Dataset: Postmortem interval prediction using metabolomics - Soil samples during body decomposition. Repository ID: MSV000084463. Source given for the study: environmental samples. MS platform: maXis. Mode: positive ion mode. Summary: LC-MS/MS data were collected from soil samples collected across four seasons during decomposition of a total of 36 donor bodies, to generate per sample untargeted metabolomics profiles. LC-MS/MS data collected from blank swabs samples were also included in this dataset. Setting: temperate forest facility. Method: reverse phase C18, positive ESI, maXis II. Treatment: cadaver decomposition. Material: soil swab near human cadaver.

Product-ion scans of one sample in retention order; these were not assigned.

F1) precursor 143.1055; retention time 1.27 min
143.102	999
126.095	144
125.098	335
125.081	160
107.086	485
105.039	169
83.089	227

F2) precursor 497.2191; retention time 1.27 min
365.134	53
355.192	34
339.111	52
338.109	105
338.101	104
337.102	999
337.010	31
336.980	40
261.113	59
233.072	47

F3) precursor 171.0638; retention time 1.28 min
171.065	999
162.008	268
159.039	338
153.095	467
153.055	383
143.999	323
142.062	527
135.019	244
125.016	283
91.059	298

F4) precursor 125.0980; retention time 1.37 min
125.095	999
107.066	152

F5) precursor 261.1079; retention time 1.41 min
261.105	999
244.046	50
241.985	79
233.061	52
202.087	89
159.074	119
143.108	330
126.096	103

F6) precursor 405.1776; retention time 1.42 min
359.176	530
337.102	212
263.077	597
245.071	999
245.047	212
227.031	279
217.076	526
205.079	212
163.070	208
149.054	413

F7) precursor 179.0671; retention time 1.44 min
137.106	999
127.607	211
127.493	231

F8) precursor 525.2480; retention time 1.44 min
455.098	77
367.127	67
366.134	193
365.133	999
365.080	114
337.114	289
303.022	70
286.017	67
267.054	71
159.081	66

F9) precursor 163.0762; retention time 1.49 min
163.077	999
105.035	190

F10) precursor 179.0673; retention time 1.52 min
179.068	999
143.096	180

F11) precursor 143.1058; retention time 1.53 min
133.976	239
126.105	382
126.091	295
125.093	999
108.086	212
107.082	216
107.065	276
85.069	51

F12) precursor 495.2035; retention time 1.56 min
493.272	23
338.115	116
338.089	74
337.103	999
337.054	103
336.975	25
283.120	30
276.961	27
253.077	33
